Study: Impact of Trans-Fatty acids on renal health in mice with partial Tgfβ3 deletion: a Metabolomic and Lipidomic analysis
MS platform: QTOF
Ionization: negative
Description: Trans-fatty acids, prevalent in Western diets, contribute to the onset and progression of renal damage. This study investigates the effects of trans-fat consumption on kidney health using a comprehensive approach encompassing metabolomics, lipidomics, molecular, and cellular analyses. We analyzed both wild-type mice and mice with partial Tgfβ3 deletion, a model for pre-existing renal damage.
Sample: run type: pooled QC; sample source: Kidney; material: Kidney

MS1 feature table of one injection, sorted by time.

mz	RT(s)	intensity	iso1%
866.621	1019	3.2e3	-
933.601	1019	1.4e3	-
832.442	1019	1.3e3	67
853.578	1019	9.2e2	-
166.994	1020	9.2e2	-
800.558	1021	1.7e3	-
822.576	1021	1.1e3	68
68.996	1021	1.0e3	-
1037.571	1021	9.3e2	-
178.978	1022	2.4e3	-
932.598	1023	2.6e3	-
252.997	1023	1.2e3	-
830.094	1023	1.1e3	-
90.998	1023	1.0e3	-
1023.180	1023	1.0e3	-
747.562	1023	9.4e2	-
221.024	1023	9.2e2	-
770.569	1024	3.7e3	51
974.565	1024	1.4e3	-
1026.128	1024	1.2e3	-
225.006	1024	1.1e3	-
680.057	1025	1.6e3	-
858.525	1025	1.5e3	-
819.613	1025	9.6e2	-
968.580	1026	2.5e3	-
978.130	1026	2.5e3	-
965.618	1026	1.9e3	-
224.965	1026	1.8e3	-
1024.660	1026	1.6e3	59
702.543	1027	3.1e3	45
1051.151	1027	2.8e3	-
772.583	1027	1.7e3	-
967.102	1027	1.3e3	-
607.039	1027	1.1e3	-
521.992	1027	9.2e2	-
533.021	1028	1.1e3	-
824.548	1028	1.1e3	-
129.937	1028	9.6e2	-
816.611	1029	3.6e3	-
1198.803	1029	1.9e3	60
930.587	1029	1.3e3	-
769.621	1029	1.2e3	-
966.617	1029	1.1e3	-
755.077	1029	1.1e3	-
1022.179	1029	9.1e2	-
166.866	1030	1.0e3	-
820.587	1030	8.9e2	-
527.447	1031	1.5e3	46
144.992	1032	1.0e3	-
899.636	1032	9.4e2	-
1084.711	1033	2.1e3	78
968.100	1033	1.3e3	-
1038.154	1033	1.1e3	-
896.641	1033	1.1e3	-
814.569	1033	1.1e3	-
850.672	1034	2.7e3	-
741.510	1035	1.7e3	-
704.557	1035	9.4e2	-
784.443	1036	3.4e3	51
253.919	1036	2.0e3	-
727.496	1036	1.2e3	-
1006.697	1036	1.0e3	-
884.617	1036	9.9e2	-
760.434	1037	1.7e3	64
685.562	1037	1.4e3	50
770.463	1038	1.9e3	46
860.680	1038	1.2e3	-
1000.582	1038	1.1e3	75
820.603	1038	1.0e3	-
970.718	1038	9.4e2	-
912.539	1039	1.2e3	-
851.675	1039	9.1e2	-
907.621	1040	1.3e3	-
844.546	1042	3.1e3	52
889.576	1042	9.1e2	-
1337.866	1042	9.0e2	-
980.525	1042	8.9e2	-
1036.158	1043	1.4e3	-
845.630	1043	1.0e3	-
57.951	1043	8.9e2	-
905.620	1045	3.0e3	-
1028.123	1046	1.1e3	-
181.926	1046	9.9e2	-
908.615	1046	9.8e2	-
924.648	1047	2.8e3	-
847.652	1047	2.0e3	60
146.960	1047	1.0e3	-
888.565	1047	9.2e2	-
991.633	1048	1.8e3	55
885.625	1049	9.3e2	-
925.651	1050	1.0e3	55
1036.748	1050	8.9e2	-
812.661	1051	8.9e2	-
618.583	1052	1.5e3	51
105.014	1052	1.3e3	-
858.663	1053	3.5e3	49
960.604	1053	2.6e3	57
732.576	1053	2.2e3	50
1053.148	1053	1.6e3	-
743.449	1053	9.4e2	-
